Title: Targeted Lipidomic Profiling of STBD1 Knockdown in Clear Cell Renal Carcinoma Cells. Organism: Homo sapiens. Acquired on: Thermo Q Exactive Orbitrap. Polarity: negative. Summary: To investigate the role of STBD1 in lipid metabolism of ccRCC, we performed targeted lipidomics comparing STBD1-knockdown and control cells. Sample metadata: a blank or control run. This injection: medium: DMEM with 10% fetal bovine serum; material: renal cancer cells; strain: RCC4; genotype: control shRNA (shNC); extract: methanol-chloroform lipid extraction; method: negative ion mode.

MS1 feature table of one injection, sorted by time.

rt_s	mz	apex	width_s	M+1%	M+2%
1139	464.7317	1.8e4	122	-	-
1139	245.8931	1.1e4	8	-	-
1140	474.7606	2.3e4	107	-	-
1140	272.7952	1.6e4	106	-	-
1140	347.8492	1.4e4	47	-	-
1140	453.9265	1.1e4	26	-	-
1142	538.0570	1.5e4	47	-	-
1142	454.7032	1.4e4	60	-	-
1142	298.2471	1.3e4	154	-	-
1142	313.2021	1.3e4	99	-	-
1145	228.9025	5.1e4	192	-	-
1145	331.1766	1.3e4	70	-	-
1145	645.7861	1.2e4	42	-	-
1147	225.1130	2.0e4	83	-	-
1147	431.2594	1.4e4	42	-	-
1147	487.1099	1.1e4	15	-	-
1150	567.7699	1.7e4	100	-	-
1150	289.8906	1.3e4	18	-	-
1150	285.2437	1.2e4	42	-	-
1150	261.0982	1.1e4	10	-	-
1150	508.7950	1.0e4	12	-	-
1152	472.7635	3.2e4	135	-	-
1152	412.8080	2.8e4	133	-	-
1152	254.0014	1.4e4	86	-	-
1152	594.1682	1.4e4	26	-	-
1152	460.7378	1.3e4	107	-	-
1152	514.8935	1.3e4	29	-	-
1153	220.1012	1.8e4	113	-	-
1153	317.9515	1.5e4	41	-	-
1153	504.8473	1.3e4	50	-	-
1153	676.5012	1.2e4	16	-	-
1155	530.7220	2.1e4	109	-	-
1155	426.8306	1.7e4	187	-	-
1155	348.8144	1.7e4	146	-	-
1155	630.7924	1.4e4	161	-	-
1156	327.2178	2.0e4	125	-	-
1156	402.7792	1.6e4	21	-	-
1156	478.8554	1.2e4	11	-	-
1156	390.8814	1.1e4	24	-	-
1158	219.8623	1.3e4	55	-	-
1160	553.8082	1.3e4	16	-	-
1160	211.0609	1.3e4	31	-	-
1160	840.7900	1.2e4	18	-	-
1161	325.1847	1.7e4	171	-	-
1161	310.9058	1.6e4	42	-	-
1161	580.6491	1.5e4	91	-	-
1161	239.0923	1.2e4	37	-	-
1161	521.9134	1.2e4	20	-	-
1163	394.7472	1.2e4	29	-	-
1165	208.8447	1.3e4	77	-	-
1165	400.9094	1.1e4	38	-	-
1166	457.3174	2.1e4	28	-	-
1166	516.1898	1.7e4	131	-	-
1166	385.9530	1.3e4	26	-	-
1166	713.7734	1.2e4	33	-	-
1166	210.0768	1.1e4	39	-	-
1168	353.7786	1.2e4	8	-	-
1168	497.7855	1.1e4	38	-	-
1168	536.0586	1.1e4	15	-	-
1168	209.0817	1.1e4	28	-	-
1168	596.7123	1.1e4	16	-	-
1171	269.1395	1.4e4	60	-	-
1171	298.2471	1.2e4	36	-	-
1171	253.1809	1.2e4	28	-	-
1171	212.0925	1.1e4	39	-	-
1173	522.1370	2.6e4	32	-	-
1174	315.8777	2.4e4	75	-	-
1174	491.1151	1.9e4	60	-	-
1174	297.8171	1.3e4	53	-	-
1174	325.2026	1.0e4	23	-	-
1174	335.0517	1.0e4	10	-	-
1176	480.7954	4.0e4	198	-	-
1176	343.2491	1.4e4	16	-	-
1176	572.8341	1.1e4	19	-	-
1176	207.1023	1.0e4	26	-	-
1178	474.3096	1.3e4	78	-	-
1178	501.7796	1.1e4	23	-	-
1179	490.1120	6.5e4	133	-	-
1179	359.8753	1.5e4	63	-	-
1179	516.8270	1.4e4	42	-	-
1179	448.8393	1.4e4	79	-	-
1179	221.9026	1.1e4	44	-	-
1181	540.7511	3.5e4	155	-	-
1181	236.9299	1.2e4	16	-	-
1182	610.7355	2.4e4	26	-	-
1182	537.1557	2.0e4	69	-	-
1182	427.8622	1.4e4	18	-	-
1184	542.7481	2.5e4	176	-	-
1184	253.1445	1.3e4	42	-	-
1184	307.8461	1.3e4	16	-	-
1184	225.1493	1.2e4	29	-	-
1186	565.7731	1.6e4	50	-	-
1186	588.6809	1.4e4	154	-	-
1186	253.1808	1.4e4	14	-	-
1186	569.8432	1.3e4	18	-	-
1186	736.6822	1.2e4	10	-	-
1186	497.7857	1.1e4	20	-	-
1186	528.7251	1.1e4	34	-	-
1186	253.7842	1.0e4	14	-	-
1186	436.8595	1.0e4	26	-	-
1187	756.7400	1.3e4	29	-	-
1189	248.9783	3.9e4	18	-	-
1189	420.8968	2.3e4	50	-	-
1189	406.7732	1.5e4	96	-	-
1189	303.1452	1.3e4	55	-	-
1189	489.7538	1.3e4	18	-	-
1190	519.1461	1.9e4	86	-	-
1190	412.8650	1.3e4	20	-	-
1190	820.7321	1.2e4	18	-	-
1190	789.7933	1.2e4	8	-	-
1192	781.7624	1.3e4	19	-	-
1192	625.7284	1.1e4	20	-	-
1194	711.7762	1.2e4	29	-	-
1194	402.7792	1.2e4	44	-	-
1194	321.8145	1.1e4	37	-	-
1194	221.0817	1.1e4	15	-	-
1194	417.8331	1.0e4	24	-	-
1195	1465.9703	1.8e4	29	-	-
1195	347.8493	1.2e4	44	-	-
1195	544.7452	1.1e4	13	-	-
1197	482.1662	3.7e4	107	-	-
1197	494.8183	2.4e4	66	-	-
1197	535.1586	2.3e4	50	-	-
1197	678.7228	2.0e4	40	-	-
1197	243.7551	1.8e4	50	-	-
1197	596.7124	1.7e4	29	-	-
1197	746.7105	1.6e4	31	-	-
1197	431.2595	1.4e4	28	-	-
1197	557.7409	1.3e4	18	-	-
1197	443.9120	1.2e4	24	-	-
1197	429.7980	1.1e4	92	-	-
1197	380.2718	1.1e4	13	-	-
1199	439.8267	2.0e4	100	-	-
1199	385.9393	1.5e4	62	-	-
1199	431.8570	1.4e4	48	-	-
1199	299.1867	1.1e4	11	-	-
1200	317.1609	1.0e4	15	-	-
1202	288.8588	7.1e4	218	-	-
1202	484.1632	2.8e4	108	-	-
1202	251.7868	1.9e4	61	-	-
1202	233.9144	1.8e4	94	-	-
1202	384.8967	1.2e4	21	-	-
1202	656.6683	1.1e4	26	-	-
1202	284.1950	1.0e4	15	-	-
1204	608.1932	1.5e4	115	-	-
1204	741.8623	1.1e4	18	-	-
1205	243.9530	5.4e4	219	-	-
1205	381.8681	2.5e4	208	-	-
1205	742.7165	1.5e4	21	-	-
1205	382.2836	1.1e4	32	-	-
1205	250.1449	1.1e4	13	-	-
1205	207.0659	1.0e4	13	-	-
1207	286.8617	7.8e4	205	-	-
1207	686.7543	3.3e4	78	-	-
1207	684.7570	3.0e4	39	-	-
1207	216.9338	2.8e4	135	-	-
1207	371.8393	1.7e4	97	-	-
1207	666.5096	1.6e4	32	-	-
1207	720.7884	1.1e4	18	-	-
1207	342.2370	1.1e4	40	-	-
1207	450.8364	1.1e4	13	-	-
1207	216.7802	1.0e4	16	-	-
1208	436.0668	2.8e4	56	-	-
1208	484.7894	2.5e4	123	-	-
1208	653.8179	2.1e4	55	-	-
1208	812.7009	1.4e4	21	-	-
1208	227.9250	1.3e4	32	-	-
1210	558.8116	6.4e4	218	-	-
1210	534.1564	6.1e4	71	-	-
1210	414.8049	3.7e4	144	-	-
1210	503.1408	2.8e4	102	-	-
1210	552.7769	2.6e4	92	-	-
1210	666.6972	2.2e4	91	-	-
1210	600.7068	1.9e4	114	-	-
1210	505.1375	1.7e4	100	-	-
1210	345.1920	1.5e4	45	-	-
1210	270.1583	1.4e4	34	-	-
1210	590.6780	1.4e4	141	-	-
1210	555.8056	1.2e4	44	-	-
1210	310.9055	1.1e4	18	-	-
1212	518.1430	7.1e4	135	-	-
1212	520.1398	6.7e4	125	-	-
1212	546.1819	5.4e4	42	34	-
1212	223.8856	4.3e4	77	-	-
1212	618.7673	4.3e4	102	-	-
1212	454.1351	4.0e4	40	-	-
1212	676.7256	3.0e4	94	-	-
1212	294.9505	3.0e4	31	-	-
1212	420.0381	3.0e4	37	-	-
1212	456.1321	2.9e4	91	-	-
1212	212.9105	2.6e4	105	-	-
1212	585.8305	2.6e4	81	-	-
1212	429.1510	2.3e4	205	-	-
1212	519.8401	2.3e4	94	-	-
1212	731.8340	2.2e4	11	-	-
1212	703.7446	2.1e4	28	-	-
1212	645.7861	1.7e4	43	-	-
1212	499.7827	1.6e4	118	-	-
1212	249.7892	1.5e4	76	-	-
1212	241.1080	1.5e4	16	-	-
1212	756.7374	1.4e4	14	-	-
1212	281.2123	1.3e4	47	-	-
1213	231.9174	8.7e4	107	-	-
1213	492.8213	8.5e4	200	-	-
1213	422.8368	5.8e4	187	-	-
1213	354.8492	4.6e4	186	-	-
1213	429.8598	3.9e4	87	-	-
1213	517.8430	3.4e4	44	-	-
1213	233.1029	2.9e4	55	-	-
1213	616.2242	2.2e4	47	-	-
1213	488.8842	2.2e4	27	-	-
1213	470.7662	2.1e4	22	-	-
1213	388.9294	2.1e4	63	-	-
1213	410.8679	2.1e4	16	-	-
1213	630.7926	1.9e4	26	-	-
1213	451.8528	1.9e4	76	-	-
1213	224.8799	1.8e4	42	-	-
1213	300.8847	1.7e4	109	-	-
1213	565.7728	1.6e4	21	-	-
1213	325.2024	1.4e4	19	-	-
1213	504.8469	1.4e4	14	-	-
1213	253.1809	1.4e4	24	-	-
1215	502.8501	8.2e4	99	-	-
1215	434.8624	7.4e4	221	-	-
1215	217.8653	7.1e4	76	-	-
1215	536.1531	6.4e4	77	-	-
1215	560.8087	6.0e4	216	-	-
1215	628.7963	5.5e4	74	-	-
1215	550.7800	5.0e4	216	-	-
1215	201.0765	3.4e4	289	-	-
1215	762.7735	2.9e4	52	-	-
1215	243.1964	2.8e4	81	-	-
1215	449.8556	2.8e4	108	-	-
1215	620.7640	2.6e4	45	-	-
1215	509.8113	2.6e4	60	-	-
1215	354.9143	2.5e4	81	-	-
1215	538.7539	2.5e4	144	-	-
1215	270.2156	2.2e4	44	-	-
1215	398.9581	2.1e4	55	-	-
1215	340.9403	2.1e4	42	-	-
1215	643.7891	2.0e4	61	-	-
1215	251.0922	2.0e4	13	-	-
1215	329.2337	1.7e4	16	-	-
1215	297.2074	1.7e4	184	-	-
1215	253.1447	1.4e4	14	-	-
1215	368.8716	1.2e4	19	-	-
1215	361.8724	1.2e4	19	-	-
1216	215.8682	8.8e4	107	-	-
1216	209.8335	7.8e4	95	-	-
1216	504.1348	6.7e4	107	-	-
1216	482.7924	4.8e4	190	-	-
1216	1265.9804	2.0e4	31	-	-
1216	220.1012	1.9e4	29	-	-
1216	458.8683	1.8e4	63	-	-
1216	668.6939	1.7e4	29	-	-
1216	203.8440	1.6e4	65	-	-
1216	436.8595	1.5e4	21	-	-
1216	820.7329	1.3e4	19	-	-
1216	285.2438	1.3e4	14	-	-
1218	544.1851	7.6e4	56	-	-
1218	490.8242	6.8e4	216	-	-
1218	366.8748	6.2e4	221	-	-
1218	323.9095	4.5e4	110	-	-
1218	548.7828	4.4e4	108	-	-
1218	418.0411	4.3e4	83	-	-
1218	313.8807	3.9e4	163	-	-
1218	290.8559	3.5e4	74	-	-
1218	299.2231	2.7e4	29	-	-
1218	606.7414	2.5e4	35	-	-
1218	220.8709	2.2e4	155	-	-
1218	506.1313	2.1e4	87	-	-
1218	386.9322	1.9e4	99	-	-
1218	822.7290	1.8e4	34	-	-
1218	431.7951	1.7e4	56	-	-
1218	584.8141	1.7e4	69	-	-
1218	556.8714	1.7e4	19	-	-
1218	431.2593	1.6e4	13	-	-
1218	343.2492	1.6e4	27	-	-
1218	287.2230	1.6e4	31	-	-
1218	497.1385	1.5e4	120	-	-
1218	331.1767	1.5e4	21	-	-
1218	221.8786	1.4e4	37	-	-
1218	309.1715	1.3e4	26	-	-
1220	219.8914	1.1e5	104	-	-
1220	459.8847	4.7e4	44	-	-
1220	616.7702	3.9e4	50	-	-
1220	396.9611	3.2e4	66	-	-
1220	415.8367	2.7e4	18	-	-
1220	265.9508	2.4e4	47	-	-
1220	507.8142	2.2e4	97	-	-
1220	446.0955	2.2e4	31	-	-
1220	216.8793	2.1e4	66	-	-
1220	341.2699	2.1e4	175	-	-
1220	487.3219	2.1e4	34	-	-
1220	441.8239	2.0e4	31	-	-
1220	393.8937	1.9e4	24	-	-
1220	721.8044	1.9e4	24	-	-
1220	333.1356	1.8e4	140	-	-
1220	219.0871	1.8e4	84	-	-
1220	325.9065	1.6e4	39	-	-
1220	368.8893	1.5e4	10	-	-
1220	284.1738	1.5e4	56	-	-
1220	297.1712	1.2e4	26	-	-
1220	249.1493	1.2e4	11	-	-
1220	269.1394	1.2e4	19	-	-
1220	208.0975	1.1e4	27	-	-
1221	264.0303	5.6e4	131	-	-
1221	608.7386	4.2e4	102	-	-
1221	311.2229	3.8e4	387	-	-
1221	218.8736	2.9e4	13	-	-
1221	688.7512	2.5e4	35	-	-
1221	674.7285	2.2e4	104	-	-
1221	744.7133	2.2e4	31	-	-
1221	383.8651	1.9e4	18	-	-
1221	358.8432	1.9e4	178	-	-
1221	734.6841	1.7e4	65	-	-
1221	200.8584	1.6e4	97	-	-
1221	655.8138	1.6e4	16	-	-
1221	213.0765	1.5e4	26	-	-
1221	642.7731	1.5e4	39	-	-
1221	225.1493	1.4e4	19	-	-
1221	239.1649	1.3e4	24	-	-
1223	249.9703	1.1e5	24	-	-
1223	432.8655	1.0e5	222	-	-
1223	297.8694	8.2e4	13	-	-
1223	307.8980	6.3e4	8	-	-
1223	255.8221	5.1e4	8	-	-
1223	285.2073	3.9e4	208	-	-
1223	391.8970	3.6e4	143	-	-
1223	208.0646	3.3e4	11	-	-
1223	220.8772	3.2e4	19	-	-
1223	575.8015	3.2e4	68	-	-
1223	545.1879	3.1e4	10	-	-
1223	219.8784	2.9e4	21	-	-
1223	562.8055	2.7e4	34	-	-
1223	254.7798	2.6e4	143	-	-
1223	438.0637	2.2e4	35	-	-
1223	485.3486	2.2e4	26	-	-
1223	373.2234	2.2e4	71	-	-
1223	483.8237	2.1e4	26	-	-
1223	352.9095	1.9e4	24	-	-
1223	200.9397	1.8e4	13	-	-
1223	384.8965	1.6e4	10	-	-
1223	1465.9631	1.5e4	8	-	-
1224	261.8926	1.0e5	8	-	-
1224	502.1382	9.4e4	120	-	-
1224	299.8664	8.4e4	11	-	-
1224	694.7860	5.5e4	44	-	-
1224	263.8896	5.4e4	11	-	-
1224	357.8781	5.0e4	13	-	-
1224	309.8953	4.8e4	7	-	-
1224	425.8654	4.1e4	19	-	-
1224	257.8192	3.4e4	10	-	-
1224	248.9554	3.0e4	16	-	-
1224	272.0961	2.9e4	48	-	-
1224	516.8265	2.5e4	8	-	-
1224	577.7988	2.3e4	42	-	-
1224	255.9219	2.1e4	83	-	-
1224	427.8624	2.1e4	10	-	-
1224	257.1393	1.9e4	18	-	-
1224	308.9086	1.7e4	22	-	-
1224	606.1958	1.7e4	69	-	-
1224	259.9362	1.5e4	17	-	-
1226	248.9866	9.0e4	29	-	-
1226	503.8820	7.3e4	10	-	-
1226	299.9192	6.6e4	22	-	-
1226	696.7834	5.5e4	19	-	-
1226	256.7768	4.6e4	27	-	-
1226	221.8422	4.5e4	8	-	-
1226	493.8530	4.4e4	18	-	-
1226	527.8722	4.3e4	86	-	-
1226	222.8779	3.6e4	29	-	-
1226	359.8756	2.3e4	11	-	-
1226	248.8446	2.1e4	18	-	-
1226	495.8501	1.8e4	18	-	-
1226	259.8161	1.6e4	8	-	-
1226	281.9500	1.3e4	8	-	-
1228	435.8943	9.5e4	13	-	-
1228	772.8027	8.2e4	8	-	-
1228	570.8374	7.2e4	86	-	-
1228	638.8251	7.0e4	21	-	-
1228	219.8451	6.2e4	10	-	-
1228	401.9256	6.1e4	24	-	-
1228	706.8120	5.7e4	29	-	-
1228	333.9384	5.4e4	52	-	-
1228	774.8001	4.3e4	13	-	-
1228	663.8466	3.9e4	13	-	-
1228	512.1666	3.7e4	16	-	-
1228	201.9404	3.6e4	47	-	-
1228	830.7607	3.6e4	19	-	-
1228	257.9390	3.4e4	30	-	-
1228	202.9393	3.3e4	71	-	-
1228	561.8405	3.0e4	26	-	-
1228	565.8345	2.9e4	40	-	-
1228	390.8702	2.8e4	13	-	-
1228	629.8277	2.7e4	13	-	-
1228	633.8218	2.6e4	26	-	-
1228	652.8017	2.4e4	18	-	-
1229	239.9492	1.1e5	118	-	-
1229	580.8664	1.1e5	11	-	-
